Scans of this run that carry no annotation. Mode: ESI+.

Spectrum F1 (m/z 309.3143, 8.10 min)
strong (>30%): 309.318
medium (5-30%): 270.277 85.097 307.252 307.312 268.294 225.173 132.042 172.053 292.091 81.067

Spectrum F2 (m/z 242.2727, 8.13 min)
strong (>30%): 163.138 83.082 203.881 183.150 85.097

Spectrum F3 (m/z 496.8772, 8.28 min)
strong (>30%): 494.566
medium (5-30%): 494.359 434.332 377.340 95.089 97.098 177.112 318.319 317.314 335.335 113.093 433.351 98.984 495.346 164.104 82.072 111.073 125.135 144.073 493.341 137.132 198.228
weak (<5%): 161.076 236.244 375.364 415.241 434.884 163.147

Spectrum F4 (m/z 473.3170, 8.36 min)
strong (>30%): 473.320 361.194 249.067 417.256 305.128 362.196
medium (5-30%): 471.325 418.256 250.070 306.132 471.276 138.165 98.990 253.145 360.102 363.200 165.164 179.177
weak (<5%): 139.147 291.263 129.056 351.323 411.361 173.036 361.095 415.225 83.086 173.008

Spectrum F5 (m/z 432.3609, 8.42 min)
strong (>30%): 191.108 432.363 98.984 164.080 152.083
medium (5-30%): 414.345 109.098 415.359 128.121 190.101 189.095 394.379 197.010 107.088 371.383 153.099 115.051 161.057 167.068 264.273 404.342 121.099 281.101 430.380 176.084 216.097 307.179 137.091

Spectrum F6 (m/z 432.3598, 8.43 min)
strong (>30%): 191.106 432.359 164.084
medium (5-30%): 189.088 98.984 151.074 152.083 111.115 213.004 109.101 119.084 415.351 414.344 311.294 110.104 97.108 364.052 264.129 283.254 344.975 351.189 430.369 164.024 173.097 251.188 394.371
weak (<5%): 195.994 321.117

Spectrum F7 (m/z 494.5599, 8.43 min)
strong (>30%): 494.562
medium (5-30%): 242.288 433.323 317.324 98.986
weak (<5%): 139.152 141.164 124.037 328.157 325.303 149.131 210.117 223.205 375.271 376.385 179.178 371.222 432.384 418.267 95.081 99.077 327.310 453.331 476.522 490.516 161.128 177.112 176.139

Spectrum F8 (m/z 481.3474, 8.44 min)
strong (>30%): 481.354
medium (5-30%): 205.199 461.381 223.055 109.101 151.075 399.006 479.362 418.700 313.295 135.113 225.045 189.159 240.103 383.370 145.084 435.354 467.363 466.378 363.350
weak (<5%): 462.380 478.295 159.083 423.361 237.173 442.337 147.068 311.296

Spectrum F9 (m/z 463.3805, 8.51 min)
strong (>30%): 139.075 445.366 195.110 345.344 421.351 98.111 299.072 448.410 460.430 311.296 205.143 177.165 446.402 205.196 401.432 137.095 227.014 85.100 127.068 170.086 281.041 447.377 461.262 81.073 301.090 311.234 326.303 405.294

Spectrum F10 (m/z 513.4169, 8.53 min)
strong (>30%): 513.412
medium (5-30%): 511.362
weak (<5%): 177.105

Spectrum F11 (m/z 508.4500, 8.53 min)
strong (>30%): 491.432 311.294 492.430
medium (5-30%): 133.086 89.061 239.147 177.115 447.420 312.296 178.118 141.161 342.340 85.102
weak (<5%): 221.139 493.432 90.062 385.361

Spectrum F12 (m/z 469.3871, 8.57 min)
strong (>30%): 469.389
medium (5-30%): 466.534 467.537 467.338
weak (<5%): 186.936 466.435 422.365 85.099 466.478 467.258 251.031 121.102 467.289 270.312 309.023 250.253 421.367 137.135 332.141

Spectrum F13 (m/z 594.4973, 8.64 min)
strong (>30%): 339.324
medium (5-30%): 340.328 591.424 117.091 594.494 310.311 577.477 233.178 157.124 578.463 339.275 591.483 592.441 327.197 579.497 340.369
weak (<5%): 298.712 367.347 137.103 165.135 339.387 146.109 252.267 381.359 537.474 423.362 121.064 124.006

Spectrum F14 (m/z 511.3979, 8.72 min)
strong (>30%): 511.399
medium (5-30%): 508.545 509.546 509.410
weak (<5%): 509.454 257.271 215.746 465.379 142.164 168.073 147.114 227.206 325.181 278.085 137.094 93.070 97.097 503.708 360.357 373.342 509.269 365.166 113.059 198.903 307.204 496.490 508.414 198.134

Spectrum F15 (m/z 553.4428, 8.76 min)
strong (>30%): 311.297 551.374 373.387 536.501 551.462 117.092 156.883 433.408 493.382 274.256 147.112 275.073
medium (5-30%): 550.642 98.985 175.128 354.145 229.145 375.360 415.282 129.073 157.124 223.062 310.309 339.325 551.514 89.061 169.097 157.093

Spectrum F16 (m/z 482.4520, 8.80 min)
strong (>30%): 264.268 480.554
medium (5-30%): 464.450 140.113 303.309 121.108 169.099 467.468 200.196 117.089 252.267 265.267 310.309 87.042 274.279 202.143 165.013 446.425 113.132 424.374 447.140 291.268 349.340 482.455 479.403
weak (<5%): 480.501 465.393 465.450

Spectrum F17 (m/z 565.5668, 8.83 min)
strong (>30%): 310.308 282.280 565.570
medium (5-30%): 299.305 283.279 153.127 327.328 327.355 563.383 311.310 281.292 507.449 508.248 89.060 545.496 562.405 145.087 356.081 203.173 446.420 301.289 115.076 516.437 544.500 562.510 175.155 309.330 255.158

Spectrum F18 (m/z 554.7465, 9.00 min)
strong (>30%): 117.090 175.129 233.172
medium (5-30%): 487.338 115.075 539.448 186.124 133.085 99.087 535.460 540.552 203.870 173.114 215.145 371.232 220.815 367.269 98.983 270.706 293.202 177.103 295.265 551.544 206.134 311.209 198.908 204.154 283.259

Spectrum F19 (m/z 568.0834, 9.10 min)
strong (>30%): 282.279 310.310 565.568
medium (5-30%): 566.564 311.312 309.327 283.282 299.304 281.296 327.335 233.173 117.091 328.343
weak (<5%): 146.113 284.286 76.038

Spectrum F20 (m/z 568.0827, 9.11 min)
strong (>30%): 310.311 282.280 565.567 566.571
medium (5-30%): 311.311 309.325 299.305 283.282 117.091 327.336 281.291 175.133 312.315
weak (<5%): 233.174 300.296 108.086 99.079 146.110 565.461 566.289 288.074

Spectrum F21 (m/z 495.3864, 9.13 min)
strong (>30%): 98.984
medium (5-30%): 435.365 267.169 268.171 493.557 303.760 347.334
weak (<5%): 87.048 89.062 149.133 175.148 103.038 457.348 437.354 283.167 436.364

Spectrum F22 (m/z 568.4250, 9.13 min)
strong (>30%): 565.564 282.280 310.310 566.565
medium (5-30%): 283.281 311.315 327.337 299.305 117.092 175.133 281.295 309.326 300.306 328.338 233.170
weak (<5%): 87.044 550.520

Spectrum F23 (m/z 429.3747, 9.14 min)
strong (>30%): 427.298 165.091 163.110
medium (5-30%): 175.111 205.124 146.102 247.210 81.071 145.102 173.101 233.161 275.204 401.343 234.152 289.214 98.984 139.074 410.294 159.118 197.007 207.097 219.143 306.302 387.322 202.086 149.099 163.075 179.106

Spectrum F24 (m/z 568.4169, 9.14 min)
strong (>30%): 565.566 282.280 310.308 566.570
medium (5-30%): 309.325 299.304 281.298 311.316 117.091 283.287 327.339 175.128 565.502 284.286
weak (<5%): 115.071 227.199 566.327 293.293 553.440 565.666 309.241 349.316 256.985 133.047 283.152 566.502

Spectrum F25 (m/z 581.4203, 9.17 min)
strong (>30%): 227.201 117.090 579.422 176.131 563.544 115.082 579.557 175.129 447.286 368.359 199.166 369.359 282.193 265.246 129.096 228.203 351.225 133.099 322.328 367.356 297.232 324.283 561.503 103.082 240.962 387.223 566.202 99.080

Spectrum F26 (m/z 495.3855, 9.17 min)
strong (>30%): 98.984
medium (5-30%): 435.360 480.476 267.175 436.356 255.176 87.042 242.247 477.870 289.193 293.243 100.070 121.100 285.182 125.004 156.013 215.094 481.479 226.200 254.243 492.806 493.282
weak (<5%): 100.990 224.234 350.359 495.385 453.338 270.270

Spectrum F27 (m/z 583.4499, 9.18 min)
strong (>30%): 581.443 81.030 117.088 312.249 115.074 302.142 328.305 580.680 328.277 99.082 581.395 184.166 324.733 526.459 83.086 177.115 447.289 580.429 157.118 167.105 189.162 87.044 108.084 164.152 580.355 175.129 233.156 255.231

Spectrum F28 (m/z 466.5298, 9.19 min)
strong (>30%): 466.532
medium (5-30%): 239.148 89.060 125.130 195.125 300.042
weak (<5%): 140.080 227.202 109.101 325.234 242.280 464.396 449.438 405.410 449.310 311.161 261.097 337.319 209.027 464.231

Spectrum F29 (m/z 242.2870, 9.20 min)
strong (>30%): 85.101 145.081 199.220
medium (5-30%): 183.095

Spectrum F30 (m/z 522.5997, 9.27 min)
strong (>30%): 522.600
medium (5-30%): 190.908 87.053
weak (<5%): 177.119 520.328 124.938 341.690 479.331 137.133 271.322 310.243 163.091 280.198 185.112 476.045 503.319 518.259 113.093 251.264 506.493 506.411 281.046 283.258 443.332 131.085 262.251 280.262 435.354

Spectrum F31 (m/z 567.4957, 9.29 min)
strong (>30%): 310.312 565.566 282.278
medium (5-30%): 299.304 327.338 309.327 311.316 281.294 283.286 565.442 567.500 404.839 547.338 565.349 328.346 176.137 283.257 300.325
weak (<5%): 175.063 565.230 137.105 524.227 553.446 133.088 204.171 117.089 175.128 548.558

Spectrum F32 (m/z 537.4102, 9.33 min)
strong (>30%): 537.412
medium (5-30%): 283.285 282.277 281.293 294.248 255.237 300.327 153.126 407.291 265.023 281.875 517.416 104.068 193.008 283.174 299.297 115.079 461.400 97.097 285.018 535.317 163.885 179.075 284.285 297.079 198.905 268.249 421.240

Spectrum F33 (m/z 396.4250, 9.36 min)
strong (>30%): 396.420
medium (5-30%): 95.118 195.044 157.171 200.197 377.321 380.399 394.212 284.293 354.374 394.409 259.236 311.305

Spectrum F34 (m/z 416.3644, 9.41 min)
strong (>30%): 416.365 151.075
medium (5-30%): 191.106 152.079 150.066 164.076 192.108 130.077 177.091
weak (<5%): 219.135 165.085 387.330 205.124 348.239 176.085 282.202 145.099 173.092 97.102 193.116 357.304 414.381 130.135 179.176 137.057 303.221 186.105 201.129

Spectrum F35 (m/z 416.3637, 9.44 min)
strong (>30%): 416.364 151.075
medium (5-30%): 191.104 152.078 150.068 123.079
weak (<5%): 177.087 205.123 187.113 165.092 219.123 162.067 136.080 179.093 164.081 173.101

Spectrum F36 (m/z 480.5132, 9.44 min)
strong (>30%): 480.518
medium (5-30%): 98.985 437.373 283.124 129.093 225.228 436.367 256.246 300.753 257.261 478.208 311.129 407.221 284.289 100.988 465.380

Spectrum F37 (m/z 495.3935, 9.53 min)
strong (>30%): 98.983
medium (5-30%): 267.176 435.354 493.547 457.317 81.071 87.045 141.155 249.034 465.319 84.092 116.996 465.243 458.342
weak (<5%): 493.222 493.327 491.704 493.373 436.349

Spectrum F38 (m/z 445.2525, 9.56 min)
strong (>30%): 443.332
medium (5-30%): 137.130 175.116 442.306 153.091 341.185 198.121 383.373 107.087 353.235 277.136 321.243 442.409 117.094

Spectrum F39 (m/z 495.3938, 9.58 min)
strong (>30%): 98.985 267.170
medium (5-30%): 493.228 435.361 242.283 475.458 147.116 436.366 116.995 230.156 326.824 457.338 465.724 125.099 409.439
weak (<5%): 417.148 169.186 460.807 477.827 109.099 283.264 137.134 421.833 453.315 121.096 336.812 436.176 377.193

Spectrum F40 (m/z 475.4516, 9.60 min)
strong (>30%): 98.984
medium (5-30%): 267.170 473.312 116.995 435.359 436.358 475.445 473.384 145.087 308.108 394.210
weak (<5%): 261.257 169.195 472.344 435.270 459.273 171.012 269.082 473.235 307.107

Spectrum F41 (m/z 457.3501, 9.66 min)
strong (>30%): 289.161 399.309 437.433 412.290 229.141 442.226 132.104 441.330

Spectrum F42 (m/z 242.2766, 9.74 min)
strong (>30%): 85.100 159.037

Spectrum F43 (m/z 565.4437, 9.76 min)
strong (>30%): 565.447
medium (5-30%): 563.385 562.342 562.324 282.275 89.060 132.105
weak (<5%): 99.080 125.849 269.026 264.275 563.530 121.104 308.277 326.263 458.281 135.127 281.284 292.224 327.271 396.385 265.266 280.256 140.100 157.110 171.016 309.331 561.048

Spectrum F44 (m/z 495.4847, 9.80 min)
strong (>30%): 477.463 98.984 478.474 435.365 97.102 391.786 82.075 270.298 493.535 309.277 471.469 459.452 487.402 153.130 318.788 355.245 379.807 493.223
medium (5-30%): 123.107 97.064 267.169 492.802 284.775 437.211 438.356 436.351

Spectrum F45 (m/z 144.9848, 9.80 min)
strong (>30%): 121.966
medium (5-30%): 144.982 131.961
weak (<5%): 124.023 121.993

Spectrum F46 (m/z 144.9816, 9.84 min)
strong (>30%): 121.965
medium (5-30%): 131.961 144.984

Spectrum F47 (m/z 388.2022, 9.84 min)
strong (>30%): 386.256 341.198 153.091 350.362 371.193 323.341 339.680 341.689 384.680

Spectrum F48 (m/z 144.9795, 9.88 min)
strong (>30%): 121.965 144.983
medium (5-30%): 131.960 102.061

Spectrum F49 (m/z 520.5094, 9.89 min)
strong (>30%): 264.267 520.514
medium (5-30%): 518.343 265.272 517.368 151.146 256.265 252.273 239.139 338.285 291.276 357.846 518.295 83.047 87.014 305.078 480.332 311.144 81.070 431.338 299.056 283.270 504.304

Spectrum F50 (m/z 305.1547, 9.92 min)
strong (>30%): 305.158
medium (5-30%): 303.146 303.308 286.186

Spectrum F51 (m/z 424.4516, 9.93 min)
strong (>30%): 424.454
medium (5-30%): 377.329 277.227 422.209 223.109 157.081 172.171
weak (<5%): 409.905 405.850 200.199 379.301 127.150 89.061 422.356 229.220 256.274 257.265

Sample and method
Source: Homo sapiens
Acquired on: maXis
Study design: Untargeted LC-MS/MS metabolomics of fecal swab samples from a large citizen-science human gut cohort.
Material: feces
Extract: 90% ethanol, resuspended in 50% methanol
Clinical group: healthy
Title: AmericanGut3K dataset
